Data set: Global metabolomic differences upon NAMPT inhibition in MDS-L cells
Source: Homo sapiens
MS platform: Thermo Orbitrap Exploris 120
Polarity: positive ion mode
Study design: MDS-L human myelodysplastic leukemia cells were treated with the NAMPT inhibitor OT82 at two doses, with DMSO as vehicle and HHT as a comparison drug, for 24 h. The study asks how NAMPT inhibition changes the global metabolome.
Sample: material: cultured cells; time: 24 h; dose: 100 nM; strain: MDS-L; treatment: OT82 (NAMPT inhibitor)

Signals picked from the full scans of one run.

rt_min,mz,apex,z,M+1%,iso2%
3.54,121.064,3.5e4,-,-,-
3.54,135.079,3.1e4,-,-,-
3.54,202.109,3.0e4,-,-,-
3.57,111.020,1.0e5,-,-,-
3.58,310.311,3.9e4,-,-,-
3.59,111.020,1.3e5,-,-,-
3.59,540.159,1.2e5,-,-,-
3.59,103.956,9.4e4,-,-,-
3.59,566.193,1.4e5,-,-,-
3.59,557.095,7.2e4,1,45,-
3.59,125.107,3.8e4,-,-,-
3.59,140.118,3.7e4,-,-,-
3.60,560.502,6.9e4,-,-,-
3.60,110.522,4.0e4,-,-,-
3.60,83.061,4.4e5,-,-,-
3.60,123.079,2.1e5,-,-,-
3.60,140.082,1.4e5,-,-,-
3.60,113.107,1.4e5,-,-,-
3.60,111.092,1.4e5,-,-,-
3.60,112.087,1.3e5,-,-,-
3.60,107.061,8.7e4,-,-,-
3.60,114.103,5.0e4,-,-,-
3.60,138.103,4.8e4,-,-,-
3.60,101.108,3.2e4,-,-,-
3.61,612.182,3.2e5,-,-,-
3.61,103.956,8.6e4,-,-,-
3.61,567.194,5.5e4,-,-,-
3.61,111.020,1.4e5,-,-,-
3.61,112.112,1.3e5,-,-,-
3.61,640.213,4.5e4,-,-,-
3.62,639.216,6.3e4,-,-,-
3.62,167.129,5.3e4,-,-,-
3.62,561.505,3.0e4,-,-,-
3.63,613.182,1.3e5,-,-,-
3.63,519.139,4.6e4,-,-,-
3.63,638.216,1.2e5,-,-,-
3.63,97.076,1.1e5,-,-,-
3.63,122.071,6.2e4,-,-,-
3.64,83.061,4.3e5,-,-,-
3.64,87.092,2.7e5,-,-,-
3.64,128.118,2.2e5,-,-,-
3.64,126.103,1.7e5,-,-,-
3.64,140.082,1.4e5,-,-,-
3.64,111.092,1.3e5,-,-,-
3.64,98.071,1.2e5,-,-,-
3.64,110.071,1.1e5,-,-,-
3.64,112.087,1.1e5,-,-,-
3.64,113.107,7.8e4,-,-,-
3.64,153.113,7.6e4,-,-,-
3.64,95.061,6.0e4,-,-,-
3.64,101.035,5.1e4,-,-,-
3.64,138.103,5.0e4,-,-,-
3.64,125.090,4.7e4,-,-,-
3.64,125.107,4.0e4,-,-,-
3.64,70.065,3.8e4,-,-,-
3.64,101.108,3.4e4,-,-,-
3.65,110.522,4.3e4,-,-,-
3.66,103.956,9.6e4,-,-,-
3.66,781.188,8.7e4,1,58,42
3.67,113.108,9.7e4,-,-,-
3.68,114.103,5.1e4,-,-,-
3.68,614.179,4.1e4,-,-,-
3.69,87.092,3.5e5,-,-,-
3.69,123.079,2.4e5,-,-,-
3.69,126.103,2.2e5,-,-,-
3.69,140.082,1.9e5,-,-,-
3.69,97.076,1.7e5,-,-,-
3.69,112.087,1.7e5,-,-,-
3.69,110.071,1.5e5,-,-,-
3.69,107.061,1.2e5,-,-,-
3.69,98.071,9.2e4,-,-,-
3.69,96.068,6.6e4,-,-,-
3.69,138.103,6.5e4,-,-,-
3.69,108.068,6.1e4,-,-,-
3.69,101.035,6.0e4,-,-,-
3.69,151.098,6.0e4,-,-,-
3.69,149.082,5.5e4,-,-,-
3.69,136.087,5.3e4,-,-,-
3.69,140.118,5.2e4,-,-,-
3.69,125.107,4.9e4,-,-,-
3.69,101.108,4.4e4,-,-,-
3.69,135.079,3.8e4,-,-,-
3.69,131.082,3.6e4,-,-,-
3.69,121.064,3.2e4,-,-,-
3.69,142.134,3.1e4,-,-,-
3.72,87.092,3.2e5,-,-,-
3.72,97.076,1.7e5,-,-,-
3.72,111.092,1.6e5,-,-,-
3.72,112.087,1.5e5,-,-,-
3.72,110.071,1.4e5,-,-,-
3.72,95.061,8.5e4,-,-,-
3.72,151.098,5.2e4,-,-,-
3.72,160.074,4.9e4,-,-,-
3.72,101.108,4.1e4,-,-,-
3.72,179.129,3.5e4,-,-,-
3.72,135.079,3.5e4,-,-,-
3.72,138.066,3.3e4,-,-,-
3.72,194.140,3.2e4,-,-,-
3.73,708.512,1.5e5,1,46,12
3.73,685.436,9.1e4,1,49,13
3.75,437.346,3.6e4,-,-,-
3.76,243.942,1.4e5,-,-,-
3.76,311.929,4.8e4,-,-,-
3.76,481.254,4.0e4,-,-,-
3.76,126.103,2.8e5,-,-,-
3.76,162.907,1.5e5,-,-,-
3.76,326.877,1.5e5,-,-,-
3.76,436.342,1.1e5,-,-,-
3.76,462.852,1.0e5,-,-,-
3.76,530.839,8.7e4,-,-,-
3.76,155.129,8.5e4,-,-,-
3.76,447.904,8.3e4,-,-,-
3.76,379.917,6.9e4,-,-,-
3.76,107.967,6.6e4,-,-,-
3.76,169.145,6.2e4,-,-,-
3.76,105.043,6.2e4,-,-,-
3.76,160.074,4.0e4,-,-,-
3.76,72.081,3.7e4,-,-,-
3.76,651.867,3.3e4,-,-,-
3.76,175.954,3.0e4,-,-,-
3.77,803.544,3.3e5,1,57,18
3.77,101.071,3.0e5,-,-,-
3.77,111.092,2.7e5,-,-,-
3.77,113.107,2.4e5,-,-,-
3.77,97.076,2.1e5,-,-,-
3.77,110.071,1.8e5,-,-,-
3.77,252.876,1.7e5,-,-,-
3.77,320.864,1.7e5,-,-,-
3.77,388.851,1.6e5,1,17,-
3.77,217.105,1.6e5,-,-,-
3.77,163.098,1.5e5,-,-,-
3.77,456.839,1.5e5,-,-,-
3.77,184.889,1.5e5,-,-,-
3.77,153.113,1.3e5,-,-,-
3.77,524.826,1.2e5,-,-,-
3.77,454.293,1.1e5,1,33,-
3.77,167.129,7.3e4,-,-,-
3.77,127.087,5.7e4,-,-,-
3.77,70.065,5.2e4,-,-,-
3.77,515.892,4.7e4,-,-,-
3.77,131.082,4.7e4,-,-,-
3.77,298.882,4.7e4,-,-,-
3.77,583.879,4.3e4,-,-,-
3.77,109.076,3.1e4,-,-,-
3.77,472.902,3.7e5,1,10,-
3.77,352.898,2.9e5,-,-,-
3.77,261.131,1.1e5,-,-,-
3.77,592.814,8.0e4,-,-,-
3.77,116.144,7.2e4,-,-,-
3.77,728.789,6.7e4,-,-,-
3.77,150.128,6.2e4,-,-,-
3.77,514.876,6.1e4,-,-,-
3.77,86.097,6.0e4,-,-,-
3.77,660.801,6.0e4,-,-,-
3.77,305.157,5.7e4,-,-,-
3.77,666.814,5.7e4,-,-,-
3.77,766.537,5.3e4,1,60,-
3.77,365.194,5.3e4,-,-,-
3.77,598.827,4.3e4,-,-,-
3.77,383.204,4.1e4,-,-,-
3.77,310.913,3.5e4,-,-,-
3.78,906.826,4.5e5,1,17,-
3.78,420.885,3.8e5,-,-,-
3.78,488.873,3.5e5,-,-,-
3.78,556.860,2.6e5,-,-,-
3.78,624.848,2.0e5,-,-,-
3.78,872.832,2.0e5,-,-,-
3.78,69.045,2.0e5,-,-,-
3.78,692.835,1.8e5,-,-,-
3.78,804.845,1.8e5,-,-,-
3.78,393.298,1.8e5,1,31,-
3.78,88.112,1.7e5,-,-,-
3.78,218.920,1.7e5,-,-,-
3.78,744.852,1.6e5,-,-,-
3.78,974.814,1.6e5,-,-,-
3.78,116.082,1.5e5,-,-,-
3.78,760.823,1.5e5,-,-,-
3.78,676.865,1.4e5,-,-,-
3.78,768.554,1.3e5,-,-,-
3.78,940.820,1.3e5,-,-,-
3.78,422.882,1.1e5,-,-,-
3.78,136.062,1.1e5,-,-,-
3.78,736.858,1.0e5,-,-,-
3.78,490.869,9.7e4,-,-,-
3.78,354.895,9.3e4,-,-,-
3.78,880.827,8.2e4,-,-,-
3.78,825.839,8.2e4,-,-,-
3.78,284.910,8.1e4,-,-,-
3.78,828.810,7.7e4,-,-,-
3.78,558.857,7.6e4,-,-,-
3.78,948.815,7.3e4,-,-,-
3.78,896.797,6.7e4,-,-,-
3.78,859.833,6.6e4,-,-,-
3.78,873.334,6.4e4,-,-,-
3.78,893.827,6.0e4,-,-,-
3.78,832.585,5.8e4,-,-,-
3.78,774.541,5.2e4,-,-,-
3.78,793.543,5.0e4,-,-,-
3.78,757.852,4.5e4,-,-,-
3.78,799.831,4.4e4,-,-,-
